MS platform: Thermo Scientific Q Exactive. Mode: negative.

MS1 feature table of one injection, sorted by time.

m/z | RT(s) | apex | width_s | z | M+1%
187.861 | 62 | 6.9e4 | 3 | - | -
232.975 | 62 | 5.2e4 | 3 | - | -
189.858 | 62 | 4.8e4 | 3 | - | -
197.958 | 64 | 1.4e5 | 18 | - | -
242.961 | 64 | 6.7e4 | 7 | - | -
302.928 | 65 | 9.3e4 | 16 | 1 | 22
239.060 | 65 | 7.7e4 | 12 | - | -
276.978 | 65 | 7.1e4 | 20 | - | -
344.975 | 65 | 6.6e4 | 16 | 1 | 19
301.932 | 65 | 5.1e4 | 16 | - | -
356.915 | 65 | 4.2e4 | 13 | 1 | 37
206.942 | 66 | 6.0e4 | 24 | - | -
258.975 | 67 | 1.2e5 | 16 | - | -
380.905 | 68 | 8.1e4 | 18 | 1 | 23
241.001 | 71 | 9.3e4 | 18 | - | -
118.918 | 75 | 5.5e4 | 35 | - | -
276.932 | 76 | 1.9e5 | 18 | - | -
300.968 | 76 | 1.4e5 | 42 | - | -
356.172 | 76 | 1.3e5 | 59 | - | -
336.898 | 76 | 1.3e5 | 53 | 1 | 25
312.908 | 76 | 1.0e5 | 19 | 1 | 22
330.919 | 76 | 7.3e4 | 21 | - | -
222.991 | 76 | 6.9e4 | 33 | - | -
187.107 | 76 | 6.5e4 | 101 | - | -
275.935 | 76 | 4.3e4 | 21 | - | -
189.030 | 76 | 3.9e4 | 71 | - | -
258.921 | 77 | 1.2e5 | 43 | - | -
200.119 | 77 | 5.1e4 | 101 | - | -
146.966 | 78 | 6.3e4 | 15 | - | -
105.046 | 78 | 5.9e4 | 98 | - | -
121.072 | 79 | 5.6e4 | 18 | - | -
339.927 | 79 | 5.0e4 | 16 | - | -
165.041 | 79 | 3.9e4 | 16 | - | -
157.087 | 79 | 1.3e5 | 22 | 1 | 8
171.103 | 79 | 1.2e5 | 27 | 1 | 10
169.087 | 79 | 1.1e5 | 17 | 1 | 10
151.040 | 79 | 9.1e4 | 19 | - | -
150.002 | 79 | 7.9e4 | 25 | - | -
185.118 | 79 | 4.6e4 | 24 | - | -
108.022 | 79 | 4.5e4 | 30 | - | -
77.015 | 80 | 8.5e4 | 5 | - | -
156.991 | 80 | 7.0e4 | 55 | - | -
136.040 | 80 | 6.1e4 | 40 | - | -
125.097 | 80 | 5.8e4 | 15 | - | -
99.046 | 80 | 4.4e4 | 14 | - | -
121.072 | 80 | 4.4e4 | 7 | - | -
143.071 | 81 | 1.5e5 | 19 | - | -
74.024 | 81 | 5.7e4 | 21 | - | -
137.035 | 81 | 5.5e4 | 25 | - | -
171.020 | 81 | 4.6e4 | 37 | - | -
111.020 | 81 | 1.4e5 | 34 | 1 | 8
105.038 | 81 | 1.2e5 | 15 | - | -
167.065 | 81 | 1.1e5 | 16 | - | -
92.034 | 81 | 9.0e4 | 12 | - | -
94.030 | 81 | 7.6e4 | 27 | - | -
164.072 | 81 | 6.2e4 | 11 | - | -
128.035 | 81 | 6.1e4 | 21 | - | -
227.087 | 81 | 5.2e4 | 14 | - | -
90.019 | 81 | 4.4e4 | 15 | - | -
110.036 | 81 | 4.1e4 | 34 | - | -
114.020 | 82 | 5.8e4 | 37 | - | -
120.987 | 82 | 5.6e4 | 10 | - | -
100.004 | 82 | 4.4e4 | 37 | - | -
72.009 | 82 | 4.2e4 | 41 | - | -
389.291 | 82 | 4.0e4 | 27 | - | -
250.982 | 87 | 7.5e4 | 70 | - | -
208.934 | 88 | 4.1e5 | 66 | - | -
210.932 | 89 | 1.6e5 | 63 | - | -
286.912 | 98 | 5.3e4 | 58 | - | -
235.953 | 99 | 3.7e5 | 76 | - | -
209.934 | 100 | 4.0e4 | 53 | - | -
236.953 | 103 | 5.3e4 | 75 | - | -
254.882 | 105 | 3.8e4 | 57 | - | -
298.943 | 116 | 2.5e5 | 8 | 1 | 4
489.277 | 117 | 1.1e5 | 8 | 1 | 29
98.949 | 118 | 6.8e4 | 15 | - | -
473.282 | 119 | 1.7e5 | 8 | 1 | 28
239.997 | 119 | 4.0e4 | 15 | - | -
265.148 | 121 | 1.3e5 | 9 | 1 | 13
200.986 | 122 | 1.3e5 | 10 | 1 | 8
218.979 | 122 | 1.1e5 | 9 | - | -
187.007 | 122 | 7.0e4 | 8 | 1 | 15
339.200 | 123 | 2.8e5 | 9 | 1 | 18
215.997 | 123 | 5.7e4 | 12 | - | -
547.282 | 123 | 5.3e4 | 9 | 1 | 28
499.149 | 123 | 4.4e4 | 7 | - | -
172.991 | 123 | 2.7e5 | 10 | 1 | 7
158.987 | 123 | 5.2e4 | 10 | - | -
315.137 | 124 | 2.3e5 | 8 | 1 | 14
250.145 | 124 | 9.5e4 | 10 | 1 | 13
328.065 | 124 | 5.1e4 | 9 | - | -
297.153 | 125 | 2.7e5 | 8 | 1 | 17
283.110 | 126 | 8.9e4 | 8 | - | -
229.959 | 126 | 7.8e4 | 10 | - | -
156.012 | 128 | 5.2e4 | 10 | - | -
243.992 | 130 | 1.4e5 | 12 | 1 | 8
188.905 | 130 | 6.7e4 | 22 | - | -
239.013 | 130 | 1.1e5 | 8 | 1 | 10
217.017 | 131 | 7.3e4 | 8 | - | -
300.870 | 131 | 5.4e4 | 20 | - | -
